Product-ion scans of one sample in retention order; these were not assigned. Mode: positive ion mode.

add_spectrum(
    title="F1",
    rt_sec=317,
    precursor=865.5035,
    mz_array=[111.0429, 119.0825, 125.0603, 127.0748, 129.0555, 143.0662, 155.0704, 156.0744, 173.0797, 217.1080, 354.9792, 426.7534, 628.2698, 821.3766],
    intensity_array=[146, 92, 73, 148, 75, 60, 999, 158, 179, 306, 60, 67, 62, 104]
)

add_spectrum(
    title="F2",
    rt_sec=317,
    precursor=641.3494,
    mz_array=[91.0512, 105.0699, 119.0835, 128.0617, 131.0827, 155.0870, 157.0967, 199.1481, 259.1689, 321.1923, 324.1408, 329.1639, 335.2147, 561.2945],
    intensity_array=[444, 422, 444, 477, 677, 422, 599, 999, 377, 333, 355, 400, 455, 455]
)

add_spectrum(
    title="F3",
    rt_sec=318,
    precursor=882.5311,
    mz_array=[127.0725, 155.0689, 156.0762, 173.0817, 217.1057, 218.1093, 257.1110, 261.1257, 389.1925, 433.2111, 671.2797, 865.4099, 866.4048, 867.4160],
    intensity_array=[167, 999, 270, 475, 740, 335, 194, 173, 221, 211, 167, 832, 345, 335]
)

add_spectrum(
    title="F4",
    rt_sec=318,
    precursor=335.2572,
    mz_array=[100.0746, 105.0364, 105.0703, 109.0718, 149.0582, 150.0623, 183.0744, 239.2009, 257.1174, 263.0011, 297.1489, 305.1747, 309.6859, 333.2043],
    intensity_array=[411, 568, 451, 451, 568, 686, 509, 470, 431, 431, 529, 451, 451, 999]
)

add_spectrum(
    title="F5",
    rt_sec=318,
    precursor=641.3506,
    mz_array=[131.0849, 143.0862, 155.1053, 195.1114, 200.1482, 246.0609, 250.1511, 259.1698, 295.2259, 309.1841, 311.2238, 315.1238, 337.1043, 365.1353],
    intensity_array=[685, 666, 592, 666, 555, 555, 518, 574, 999, 555, 537, 500, 777, 629]
)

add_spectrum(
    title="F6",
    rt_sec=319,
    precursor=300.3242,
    mz_array=[99.0390, 109.1009, 151.1465, 153.0937, 165.1634, 193.0008, 204.1454, 211.1996, 252.2654, 256.1268, 264.2656, 280.1622, 282.2785, 283.2804],
    intensity_array=[43, 52, 44, 46, 43, 41, 41, 52, 112, 48, 85, 43, 999, 228]
)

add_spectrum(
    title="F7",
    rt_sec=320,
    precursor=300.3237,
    mz_array=[252.2674, 282.2787, 283.2820],
    intensity_array=[120, 999, 224]
)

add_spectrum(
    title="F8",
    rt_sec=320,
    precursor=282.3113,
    mz_array=[105.0363, 123.0839, 137.1334, 150.0607, 151.1026, 181.1185, 195.0697, 196.1348, 217.1120, 263.2397, 264.0759, 264.2676, 267.0504, 280.2271],
    intensity_array=[461, 480, 480, 557, 461, 806, 461, 500, 480, 480, 500, 999, 480, 884]
)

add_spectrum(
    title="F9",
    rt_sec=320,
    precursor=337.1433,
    mz_array=[97.9695, 106.0386, 109.1029, 155.1400, 163.0721, 167.1029, 178.1365, 183.1336, 197.0129, 211.8387, 218.1210, 287.1947, 313.0962, 335.2198],
    intensity_array=[83, 79, 110, 90, 90, 83, 87, 90, 94, 83, 83, 90, 83, 999]
)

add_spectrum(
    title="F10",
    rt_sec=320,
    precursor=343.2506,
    mz_array=[95.0843, 105.0344, 137.0959, 155.1049, 163.0760, 164.0766, 171.0986, 209.1128, 227.1344, 282.1125, 307.1889, 325.2023, 325.2585, 326.1970],
    intensity_array=[74, 507, 88, 140, 999, 80, 122, 108, 71, 85, 137, 125, 77, 91]
)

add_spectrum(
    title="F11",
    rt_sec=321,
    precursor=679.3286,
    mz_array=[135.0805, 226.0768, 303.1790, 315.1161, 327.2229, 333.2435, 337.1025, 362.3262, 363.3239, 365.1350, 366.1396, 367.1461, 519.7411, 521.2698],
    intensity_array=[49, 55, 55, 79, 55, 86, 566, 78, 79, 999, 101, 64, 76, 49]
)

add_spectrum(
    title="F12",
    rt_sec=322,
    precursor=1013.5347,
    mz_array=[179.0944, 181.0997, 191.1023, 193.0986, 273.1601, 405.2253, 451.2412, 452.2497, 473.2291, 653.2803, 773.3251, 774.3229, 1009.4457, 1010.4628],
    intensity_array=[630, 738, 999, 695, 956, 630, 847, 782, 760, 652, 803, 782, 716, 890]
)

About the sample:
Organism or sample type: Homo sapiens
Instrument: maXis
Study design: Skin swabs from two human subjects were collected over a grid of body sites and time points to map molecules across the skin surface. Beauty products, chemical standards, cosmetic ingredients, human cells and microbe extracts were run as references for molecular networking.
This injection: material: skin swab
Dataset: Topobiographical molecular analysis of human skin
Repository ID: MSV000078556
